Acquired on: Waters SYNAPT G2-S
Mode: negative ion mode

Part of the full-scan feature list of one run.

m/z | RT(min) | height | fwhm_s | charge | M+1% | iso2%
442.118 | 8.00 | 3.0e2 | 8 | - | - | -
351.180 | 8.02 | 8.3e2 | 8 | - | - | -
526.030 | 8.02 | 3.9e2 | 5 | - | - | -
166.000 | 8.02 | 2.7e2 | 65 | - | - | -
308.156 | 8.02 | 2.4e2 | 9 | - | - | -
313.237 | 8.04 | 8.5e2 | 7 | - | - | -
285.206 | 8.04 | 4.2e2 | 3 | - | - | -
375.177 | 8.04 | 2.1e2 | 8 | - | - | -
377.159 | 8.06 | 2.8e2 | 7 | - | - | -
307.153 | 8.08 | 6.9e2 | 13 | - | - | -
499.716 | 8.08 | 4.0e2 | 11 | - | - | -
815.369 | 8.08 | 3.5e2 | 9 | - | - | -
809.393 | 8.08 | 3.2e2 | 9 | 1 | 61 | -
365.196 | 8.12 | 7.7e2 | 7 | - | - | -
456.083 | 8.12 | 3.6e2 | 8 | - | - | -
792.375 | 8.12 | 3.5e2 | 10 | - | - | -
391.173 | 8.12 | 3.2e2 | 11 | - | - | -
311.167 | 8.12 | 3.0e2 | 46 | - | - | -
809.387 | 8.14 | 4.0e2 | 20 | 1 | 48 | -
343.247 | 8.14 | 3.6e2 | 5 | - | - | -
135.970 | 8.14 | 3.4e2 | 5 | - | - | -
129.976 | 8.14 | 2.1e2 | 15 | - | - | -
499.214 | 8.15 | 6.0e2 | 8 | - | - | -
845.315 | 8.15 | 4.1e2 | 5 | - | - | -
186.930 | 8.15 | 3.3e2 | 13 | - | - | -
451.197 | 8.15 | 2.3e2 | 7 | - | - | -
315.252 | 8.17 | 2.0e3 | 5 | - | - | -
778.366 | 8.17 | 2.7e2 | 49 | - | - | -
271.064 | 8.19 | 1.7e3 | 3 | - | - | -
447.132 | 8.19 | 6.9e2 | 13 | - | - | -
293.177 | 8.19 | 5.1e2 | 12 | - | - | -
438.956 | 8.20 | 3.3e2 | 14 | - | - | -
291.160 | 8.20 | 2.3e2 | 12 | - | - | -
251.128 | 8.22 | 1.4e3 | 13 | - | - | -
271.227 | 8.22 | 1.2e3 | 6 | - | - | -
438.953 | 8.22 | 6.5e2 | 15 | - | - | -
279.123 | 8.22 | 2.3e2 | 8 | - | - | -
207.994 | 8.24 | 3.8e2 | 16 | - | - | -
277.142 | 8.27 | 4.7e2 | 4 | - | - | -
283.262 | 8.27 | 2.7e2 | 44 | - | - | -
199.006 | 8.27 | 2.0e2 | 19 | - | - | -
299.221 | 8.28 | 7.6e2 | 3 | - | - | -
173.998 | 8.28 | 2.3e2 | 25 | - | - | -
379.047 | 8.32 | 2.0e2 | 21 | - | - | -
457.087 | 8.34 | 3.1e2 | 20 | - | - | -
388.150 | 8.35 | 3.2e2 | 6 | - | - | -
367.210 | 8.35 | 3.1e2 | 22 | - | - | -
525.035 | 8.37 | 4.1e2 | 10 | - | - | -
673.390 | 8.37 | 2.1e2 | 19 | - | - | -
295.227 | 8.39 | 2.8e3 | 4 | - | - | -
371.126 | 8.39 | 7.2e2 | 22 | - | - | -
221.154 | 8.42 | 3.0e3 | 4 | - | - | -
363.178 | 8.45 | 9.3e2 | 7 | - | - | -
777.366 | 8.45 | 4.0e2 | 9 | - | - | -
409.141 | 8.45 | 3.4e2 | 18 | - | - | -
778.354 | 8.45 | 2.6e2 | 14 | - | - | -
419.168 | 8.47 | 7.4e2 | 13 | - | - | -
309.173 | 8.47 | 3.7e2 | 24 | - | - | -
191.019 | 8.47 | 2.8e2 | 11 | - | - | -
557.001 | 8.47 | 2.4e2 | 20 | - | - | -
373.164 | 8.48 | 1.7e3 | 31 | - | - | -
374.166 | 8.48 | 7.8e2 | 18 | - | - | -
420.171 | 8.48 | 3.5e2 | 11 | - | - | -
353.030 | 8.48 | 2.2e2 | 33 | - | - | -
293.211 | 8.50 | 8.0e2 | 5 | - | - | -
595.283 | 8.50 | 4.4e2 | 11 | 1 | 34 | -
263.128 | 8.50 | 3.5e2 | 9 | - | - | -
383.189 | 8.50 | 2.8e2 | 10 | - | - | -
285.078 | 8.54 | 5.1e2 | 3 | - | - | -
831.345 | 8.54 | 2.7e2 | 15 | - | - | -
793.392 | 8.55 | 3.4e3 | 68 | - | - | -
313.236 | 8.55 | 1.7e3 | 4 | - | - | -
271.227 | 8.55 | 6.6e2 | 14 | - | - | -
383.184 | 8.55 | 2.2e2 | 5 | - | - | -
297.242 | 8.57 | 1.0e3 | 7 | 1 | 26 | -
315.251 | 8.57 | 6.8e2 | 5 | - | - | -
343.247 | 8.57 | 5.3e2 | 4 | - | - | -
371.242 | 8.59 | 1.5e3 | 3 | - | - | -
456.084 | 8.59 | 8.3e2 | 16 | - | - | -
375.160 | 8.59 | 3.0e2 | 7 | - | - | -
955.448 | 8.59 | 2.9e2 | 28 | - | - | -
255.232 | 8.60 | 4.2e2 | 7 | - | - | -
423.166 | 8.60 | 2.6e2 | 13 | - | - | -
791.377 | 8.63 | 1.2e3 | 67 | - | - | -
777.359 | 8.63 | 6.5e2 | 25 | - | - | -
371.243 | 8.63 | 2.3e2 | 7 | - | - | -
813.362 | 8.63 | 2.2e2 | 10 | - | - | -
360.128 | 8.65 | 2.6e2 | 13 | - | - | -
794.396 | 8.67 | 1.6e3 | 57 | 1 | 32 | 7
355.247 | 8.67 | 2.5e2 | 11 | - | - | -
439.157 | 8.68 | 2.1e2 | 6 | - | - | -
269.211 | 8.70 | 5.1e2 | 22 | - | - | -
330.172 | 8.70 | 2.7e2 | 16 | - | - | -
118.926 | 8.72 | 2.2e2 | 12 | - | - | -
283.227 | 8.72 | 2.2e2 | 7 | - | - | -
321.043 | 8.74 | 4.9e2 | 7 | - | - | -
953.415 | 8.74 | 2.8e2 | 22 | - | - | -
777.363 | 8.75 | 4.0e2 | 22 | - | - | -
271.226 | 8.77 | 4.3e2 | 4 | - | - | -
345.169 | 8.79 | 2.0e3 | 8 | 1 | 25 | -
395.149 | 8.79 | 2.7e2 | 5 | - | - | -
433.180 | 8.79 | 2.4e2 | 12 | - | - | -
269.211 | 8.82 | 4.6e2 | 5 | - | - | -
295.226 | 8.83 | 1.3e3 | 6 | 1 | 19 | -
191.019 | 8.83 | 2.3e2 | 18 | - | - | -
264.159 | 8.85 | 5.3e2 | 9 | - | - | -
815.378 | 8.85 | 4.5e2 | 20 | - | - | -
339.200 | 8.87 | 2.3e2 | 6 | - | - | -
792.382 | 8.88 | 5.4e2 | 13 | - | - | -
232.974 | 8.88 | 2.2e2 | 20 | - | - | -
552.362 | 8.90 | 2.0e3 | 4 | - | - | -
492.342 | 8.90 | 1.1e3 | 4 | - | - | -
551.246 | 8.90 | 2.2e2 | 8 | - | - | -
367.245 | 8.92 | 7.2e2 | 5 | - | - | -
815.367 | 8.92 | 3.8e2 | 13 | - | - | -
369.217 | 8.92 | 2.1e2 | 16 | - | - | -
571.283 | 8.94 | 2.2e3 | 23 | - | - | -
399.182 | 8.94 | 6.9e2 | 8 | - | - | -
551.044 | 8.94 | 4.5e2 | 9 | - | - | -
325.183 | 8.94 | 3.6e2 | 15 | - | - | -
269.211 | 8.95 | 5.8e2 | 5 | - | - | -
269.045 | 8.95 | 4.0e2 | 16 | - | - | -
337.036 | 8.95 | 2.1e2 | 16 | - | - | -
347.184 | 8.97 | 1.5e3 | 8 | 1 | 24 | -
433.231 | 8.97 | 3.1e2 | 18 | - | - | -
431.195 | 8.97 | 2.1e2 | 18 | - | - | -
572.286 | 9.00 | 6.0e2 | 14 | - | - | -
610.365 | 9.02 | 2.6e3 | 5 | 1 | 24 | 6
325.109 | 9.02 | 1.1e3 | 4 | - | - | -
550.345 | 9.02 | 4.5e2 | 7 | - | - | -
628.375 | 9.02 | 2.4e2 | 6 | - | - | -
359.183 | 9.03 | 6.4e2 | 7 | - | - | -
280.971 | 9.03 | 2.4e2 | 7 | - | - | -
255.233 | 9.03 | 2.1e2 | 26 | - | - | -
313.110 | 9.05 | 1.3e3 | 5 | - | - | -
298.242 | 9.05 | 3.0e2 | 9 | - | - | -
213.013 | 9.07 | 2.3e2 | 32 | - | - | -
369.142 | 9.08 | 1.0e3 | 15 | 1 | 22 | -
425.160 | 9.08 | 4.1e2 | 5 | - | - | -
309.142 | 9.10 | 3.2e2 | 8 | - | - | -
297.242 | 9.12 | 1.8e3 | 8 | - | - | -
283.263 | 9.12 | 3.6e2 | 29 | - | - | -
816.380 | 9.12 | 3.0e2 | 17 | - | - | -
398.168 | 9.12 | 2.7e2 | 7 | - | - | -
385.114 | 9.12 | 2.4e2 | 14 | - | - | -
397.166 | 9.14 | 5.7e2 | 12 | - | - | -
572.281 | 9.14 | 3.3e2 | 11 | - | - | -
597.293 | 9.14 | 2.1e2 | 17 | - | - | -
313.109 | 9.15 | 2.0e3 | 4 | - | - | -
361.199 | 9.15 | 1.4e3 | 8 | 1 | 27 | -
271.226 | 9.20 | 9.7e2 | 6 | - | - | -
293.178 | 9.20 | 5.3e2 | 44 | - | - | -
836.568 | 9.20 | 2.9e2 | 10 | - | - | -
453.196 | 9.20 | 2.1e2 | 15 | - | - | -
415.246 | 9.23 | 1.8e3 | 5 | - | - | -
509.339 | 9.23 | 7.2e2 | 4 | - | - | -
340.132 | 9.23 | 2.2e2 | 10 | - | - | -
451.197 | 9.25 | 1.9e3 | 18 | 1 | 23 | -
379.270 | 9.25 | 3.5e2 | 7 | - | - | -
348.998 | 9.25 | 3.0e2 | 23 | - | - | -
277.216 | 9.27 | 1.7e3 | 3 | - | - | -
373.164 | 9.27 | 2.5e2 | 28 | - | - | -
357.152 | 9.27 | 2.1e2 | 7 | - | - | -
572.288 | 9.28 | 3.9e2 | 12 | - | - | -
280.970 | 9.28 | 3.1e2 | 14 | - | - | -
339.124 | 9.30 | 3.0e3 | 4 | 1 | 20 | -
473.178 | 9.30 | 4.8e2 | 12 | - | - | -
498.926 | 9.32 | 3.8e2 | 12 | - | - | -
597.299 | 9.32 | 3.1e2 | 12 | - | - | -
342.145 | 9.36 | 3.9e2 | 11 | - | - | -
794.384 | 9.36 | 2.6e2 | 9 | - | - | -
254.958 | 9.36 | 2.5e2 | 7 | - | - | -
271.026 | 9.36 | 2.1e2 | 10 | - | - | -
429.156 | 9.38 | 1.4e3 | 5 | - | - | -
377.270 | 9.38 | 5.1e2 | 15 | - | - | -
432.190 | 9.38 | 2.7e2 | 9 | - | - | -
531.065 | 9.38 | 2.3e2 | 23 | - | - | -
186.929 | 9.38 | 2.0e2 | 40 | - | - | -
271.227 | 9.40 | 3.2e3 | 3 | - | - | -
421.224 | 9.40 | 3.0e2 | 4 | - | - | -
443.297 | 9.40 | 2.5e2 | 8 | - | - | -
465.300 | 9.40 | 2.2e2 | 19 | - | - | -
232.974 | 9.40 | 2.0e2 | 14 | - | - | -
325.130 | 9.42 | 1.8e3 | 3 | - | - | -
227.201 | 9.42 | 8.3e2 | 3 | - | - | -
429.260 | 9.42 | 6.2e2 | 4 | - | - | -
171.947 | 9.42 | 4.4e2 | 9 | - | - | -
435.309 | 9.42 | 4.3e2 | 3 | - | - | -
409.238 | 9.42 | 2.8e2 | 20 | - | - | -
481.426 | 9.42 | 2.7e2 | 12 | - | - | -
427.176 | 9.43 | 1.5e3 | 6 | 1 | 25 | -
299.257 | 9.43 | 1.1e3 | 9 | - | - | -
351.216 | 9.43 | 8.2e2 | 8 | 1 | 19 | -
178.051 | 9.43 | 5.3e2 | 50 | - | - | -
864.595 | 9.43 | 4.3e2 | 12 | - | - | -
157.011 | 9.43 | 3.2e2 | 12 | - | - | -
184.098 | 9.45 | 2.4e2 | 21 | - | - | -
553.244 | 9.45 | 2.2e2 | 28 | - | - | -
158.082 | 9.47 | 3.3e2 | 10 | - | - | -
172.098 | 9.47 | 2.9e2 | 21 | - | - | -
186.113 | 9.48 | 2.6e2 | 35 | - | - | -
121.029 | 9.50 | 6.9e2 | 81 | - | - | -
409.234 | 9.50 | 5.8e2 | 23 | - | - | -
837.581 | 9.50 | 2.9e2 | 7 | 1 | 59 | -
311.168 | 9.50 | 2.2e2 | 28 | - | - | -
165.979 | 9.52 | 4.3e2 | 12 | - | - | -
264.933 | 9.52 | 3.7e2 | 8 | - | - | -
209.079 | 9.52 | 2.9e2 | 34 | - | - | -
353.165 | 9.52 | 2.4e2 | 7 | - | - | -
254.916 | 9.52 | 2.2e2 | 21 | - | - | -
253.217 | 9.55 | 2.3e3 | 5 | 1 | 21 | -
399.251 | 9.55 | 2.1e3 | 4 | - | - | -
351.145 | 9.55 | 1.9e3 | 7 | - | - | -
321.204 | 9.55 | 7.1e2 | 7 | - | - | -
188.986 | 9.55 | 3.7e2 | 31 | - | - | -
438.952 | 9.55 | 3.2e2 | 20 | - | - | -
339.199 | 9.55 | 3.2e2 | 21 | - | - | -
180.972 | 9.55 | 2.9e2 | 19 | - | - | -
377.246 | 9.55 | 2.4e2 | 19 | - | - | -
273.076 | 9.55 | 2.3e2 | 30 | - | - | -
102.957 | 9.55 | 2.1e2 | 51 | - | - | -
379.265 | 9.56 | 5.2e2 | 22 | - | - | -
316.946 | 9.56 | 3.9e2 | 32 | - | - | -
129.056 | 9.56 | 2.4e2 | 5 | - | - | -
206.899 | 9.56 | 2.4e2 | 25 | - | - | -
551.244 | 9.58 | 9.2e2 | 19 | 1 | 55 | -
347.185 | 9.58 | 6.1e2 | 11 | - | - | -
431.153 | 9.58 | 2.9e2 | 12 | - | - | -
380.270 | 9.58 | 2.3e2 | 8 | - | - | -
285.116 | 9.60 | 1.2e3 | 8 | 1 | 18 | -
551.039 | 9.60 | 7.8e2 | 21 | - | - | -
435.205 | 9.60 | 3.9e2 | 20 | - | - | -
365.230 | 9.60 | 3.9e2 | 9 | - | - | -
491.354 | 9.60 | 3.6e2 | 5 | - | - | -
251.129 | 9.60 | 3.4e2 | 17 | - | - | -
144.045 | 9.60 | 2.4e2 | 45 | - | - | -
235.100 | 9.60 | 2.4e2 | 28 | - | - | -
204.124 | 9.60 | 2.2e2 | 21 | - | - | -
344.153 | 9.62 | 3.2e2 | 34 | - | - | -
483.269 | 9.62 | 3.0e2 | 28 | - | - | -
297.242 | 9.63 | 6.0e2 | 4 | - | - | -
349.001 | 9.63 | 5.1e2 | 44 | 1 | 24 | -
397.166 | 9.63 | 3.0e2 | 3 | - | - | -
531.054 | 9.63 | 2.1e2 | 13 | - | - | -
357.156 | 9.65 | 5.2e2 | 17 | - | - | -
328.127 | 9.65 | 3.9e2 | 14 | - | - | -
433.184 | 9.65 | 3.6e2 | 16 | - | - | -
370.173 | 9.65 | 3.0e2 | 19 | - | - | -
358.845 | 9.65 | 2.7e2 | 11 | - | - | -
552.045 | 9.65 | 2.6e2 | 7 | - | - | -
433.330 | 9.67 | 8.6e2 | 5 | - | - | -
271.063 | 9.67 | 3.2e2 | 45 | - | - | -
180.972 | 9.67 | 2.6e2 | 44 | - | - | -
427.173 | 9.67 | 2.1e2 | 6 | - | - | -
179.035 | 9.67 | 2.0e2 | 8 | - | - | -
339.146 | 9.68 | 1.3e3 | 5 | - | - | -
369.136 | 9.68 | 6.2e2 | 6 | - | - | -
791.385 | 9.68 | 3.8e2 | 9 | - | - | -
263.062 | 9.68 | 2.9e2 | 12 | - | - | -
299.095 | 9.68 | 2.3e2 | 9 | - | - | -
413.267 | 9.70 | 1.4e3 | 5 | - | - | -
369.171 | 9.70 | 1.1e3 | 20 | - | - | -
457.314 | 9.70 | 5.6e2 | 7 | - | - | -
283.109 | 9.70 | 4.4e2 | 20 | - | - | -
296.946 | 9.70 | 3.6e2 | 16 | - | - | -
453.264 | 9.70 | 3.5e2 | 7 | - | - | -
437.215 | 9.70 | 3.4e2 | 7 | - | - | -
435.247 | 9.70 | 2.2e2 | 45 | - | - | -
378.007 | 9.70 | 2.2e2 | 21 | - | - | -
279.233 | 9.73 | 7.8e2 | 5 | - | - | -
405.172 | 9.73 | 6.7e2 | 6 | 1 | 43 | -
186.929 | 9.73 | 3.2e2 | 14 | - | - | -
205.978 | 9.75 | 2.3e2 | 11 | - | - | -
121.030 | 9.76 | 6.8e2 | 23 | - | - | -
153.019 | 9.78 | 5.4e2 | 38 | - | - | -
836.575 | 9.78 | 4.3e2 | 39 | - | - | -
465.302 | 9.78 | 2.8e2 | 21 | - | - | -
804.576 | 9.78 | 2.0e2 | 7 | - | - | -
200.986 | 9.80 | 1.4e3 | 64 | - | - | -
864.602 | 9.80 | 5.8e2 | 42 | - | - | -
129.976 | 9.80 | 3.1e2 | 20 | - | - | -
194.905 | 9.82 | 8.6e2 | 43 | - | - | -
332.921 | 9.82 | 2.8e2 | 21 | - | - | -
220.955 | 9.82 | 2.8e2 | 20 | - | - | -
313.110 | 9.83 | 3.7e2 | 12 | - | - | -
353.032 | 9.83 | 2.9e2 | 25 | - | - | -
552.048 | 9.83 | 2.3e2 | 13 | - | - | -
434.188 | 9.83 | 2.2e2 | 15 | - | - | -
195.906 | 9.83 | 2.1e2 | 26 | - | - | -
837.570 | 9.83 | 2.1e2 | 13 | - | - | -
437.220 | 9.85 | 3.8e2 | 15 | - | - | -
431.190 | 9.87 | 1.2e3 | 16 | - | - | -
432.193 | 9.87 | 6.2e2 | 8 | - | - | -
325.183 | 9.87 | 2.1e2 | 9 | - | - | -
530.065 | 9.88 | 5.8e2 | 57 | 1 | 47 | -
354.146 | 9.88 | 5.0e2 | 15 | - | - | -
200.498 | 9.88 | 4.1e2 | 30 | - | - | -
244.976 | 9.88 | 3.8e2 | 12 | - | - | -
485.348 | 9.88 | 3.7e2 | 7 | - | - | -
236.961 | 9.88 | 2.8e2 | 8 | - | - | -
269.046 | 9.88 | 2.7e2 | 12 | - | - | -
271.028 | 9.88 | 2.1e2 | 10 | - | - | -
118.925 | 9.91 | 6.6e2 | 22 | - | - | -
233.971 | 9.91 | 2.3e2 | 18 | - | - | -
567.020 | 9.93 | 3.8e2 | 9 | - | - | -
257.047 | 9.93 | 3.2e2 | 7 | - | - | -
299.095 | 9.93 | 2.6e2 | 23 | - | - | -
213.014 | 9.93 | 2.4e2 | 20 | - | - | -
681.522 | 9.93 | 2.2e2 | 14 | - | - | -
109.029 | 9.93 | 2.1e2 | 10 | - | - | -
232.976 | 9.95 | 3.7e2 | 33 | - | - | -
207.993 | 9.95 | 3.1e2 | 8 | - | - | -
299.258 | 9.96 | 6.1e2 | 7 | - | - | -
283.265 | 9.96 | 3.0e2 | 12 | - | - | -
179.034 | 9.96 | 2.4e2 | 14 | - | - | -
248.972 | 9.96 | 2.4e2 | 60 | - | - | -
255.232 | 9.98 | 2.7e3 | 4 | - | - | -
383.151 | 9.98 | 1.9e3 | 4 | 1 | 30 | -
433.232 | 9.98 | 4.3e2 | 23 | - | - | -
491.356 | 9.98 | 3.9e2 | 13 | - | - | -
251.130 | 9.98 | 2.8e2 | 12 | - | - | -
134.061 | 9.98 | 2.4e2 | 19 | - | - | -
529.061 | 10.00 | 2.5e3 | 109 | - | - | -
435.202 | 10.00 | 4.0e2 | 9 | - | - | -
168.988 | 10.00 | 3.7e2 | 7 | - | - | -
214.859 | 10.00 | 3.1e2 | 10 | - | - | -
254.957 | 10.00 | 2.7e2 | 15 | - | - | -
293.177 | 10.00 | 2.5e2 | 19 | - | - | -
499.361 | 10.02 | 8.2e2 | 5 | - | - | -
136.891 | 10.02 | 6.0e2 | 11 | - | - | -
184.098 | 10.02 | 3.8e2 | 23 | - | - | -
409.166 | 10.03 | 1.4e3 | 4 | 1 | 27 | -
309.100 | 10.03 | 8.9e2 | 19 | 1 | 23 | -
384.176 | 10.03 | 7.8e2 | 4 | - | - | -
349.234 | 10.03 | 4.2e2 | 4 | - | - | -
551.043 | 10.05 | 8.9e2 | 14 | - | - | -
321.208 | 10.05 | 2.1e2 | 29 | - | - | -
385.190 | 10.07 | 4.0e2 | 7 | - | - | -
368.156 | 10.07 | 2.3e2 | 12 | - | - | -
188.986 | 10.07 | 2.1e2 | 14 | - | - | -
199.851 | 10.10 | 5.6e2 | 38 | - | - | -
256.845 | 10.10 | 5.1e2 | 8 | - | - | -
397.205 | 10.10 | 2.9e2 | 11 | - | - | -
200.496 | 10.10 | 2.9e2 | 7 | - | - | -
230.996 | 10.10 | 2.3e2 | 35 | - | - | -
216.853 | 10.11 | 1.6e3 | 52 | - | - | -
214.965 | 10.11 | 3.6e2 | 9 | - | - | -
259.995 | 10.11 | 2.2e2 | 21 | - | - | -
342.872 | 10.11 | 2.1e2 | 32 | - | - | -
327.127 | 10.13 | 5.9e2 | 12 | - | - | -
272.819 | 10.13 | 3.0e2 | 21 | - | - | -
432.192 | 10.13 | 2.4e2 | 16 | - | - | -
134.895 | 10.15 | 1.7e3 | 120 | - | - | -
353.140 | 10.15 | 1.4e3 | 42 | - | - | -
327.125 | 10.15 | 7.6e2 | 31 | - | - | -
118.925 | 10.15 | 5.8e2 | 17 | - | - | -
217.853 | 10.15 | 5.8e2 | 8 | - | - | -
200.996 | 10.15 | 3.9e2 | 20 | - | - | -
338.759 | 10.15 | 2.7e2 | 26 | - | - | -
101.933 | 10.15 | 2.2e2 | 43 | - | - | -
380.157 | 10.15 | 2.1e2 | 9 | - | - | -
144.923 | 10.16 | 1.1e3 | 84 | - | - | -
433.185 | 10.16 | 6.2e2 | 48 | 1 | 36 | -
222.840 | 10.16 | 3.6e2 | 41 | - | - | -
283.262 | 10.16 | 2.6e2 | 25 | - | - | -
136.892 | 10.18 | 7.2e2 | 33 | - | - | -
408.188 | 10.18 | 6.2e2 | 4 | - | - | -
397.165 | 10.18 | 3.7e2 | 6 | - | - | -
306.822 | 10.18 | 2.9e2 | 16 | - | - | -
496.314 | 10.18 | 2.6e2 | 12 | - | - | -
465.302 | 10.18 | 2.6e2 | 10 | - | - | -
200.858 | 10.20 | 1.3e3 | 56 | - | - | -
423.324 | 10.20 | 7.6e2 | 3 | - | - | -
437.217 | 10.20 | 3.6e2 | 13 | - | - | -
135.895 | 10.20 | 2.8e2 | 15 | - | - | -
117.929 | 10.23 | 9.0e2 | 57 | - | - | -
495.312 | 10.23 | 5.0e2 | 8 | - | - | -
433.330 | 10.23 | 3.3e2 | 6 | - | - | -
141.923 | 10.23 | 2.6e2 | 6 | - | - | -
435.195 | 10.23 | 2.4e2 | 7 | - | - | -
837.572 | 10.23 | 2.2e2 | 20 | - | - | -
274.884 | 10.25 | 3.9e2 | 16 | - | - | -
239.835 | 10.25 | 2.7e2 | 15 | - | - | -
198.865 | 10.28 | 2.3e2 | 18 | - | - | -
358.844 | 10.28 | 2.2e2 | 18 | - | - | -
267.142 | 10.28 | 2.1e2 | 6 | - | - | -
541.027 | 10.28 | 2.0e2 | 10 | - | - | -
201.859 | 10.30 | 3.8e2 | 25 | - | - | -
149.994 | 10.30 | 3.6e2 | 12 | - | - | -
220.955 | 10.30 | 2.7e2 | 19 | - | - | -
395.183 | 10.33 | 4.8e2 | 9 | - | - | -
865.607 | 10.33 | 3.6e2 | 12 | - | - | -
271.064 | 10.33 | 3.1e2 | 17 | - | - | -
555.038 | 10.33 | 2.8e2 | 37 | - | - | -
218.853 | 10.33 | 2.8e2 | 20 | - | - | -
793.394 | 10.33 | 2.7e2 | 6 | - | - | -
282.990 | 10.33 | 2.1e2 | 13 | - | - | -
331.190 | 10.35 | 5.0e2 | 10 | 1 | 35 | -
100.933 | 10.36 | 1.3e3 | 160 | - | - | -
669.450 | 10.36 | 1.1e3 | 4 | - | - | -
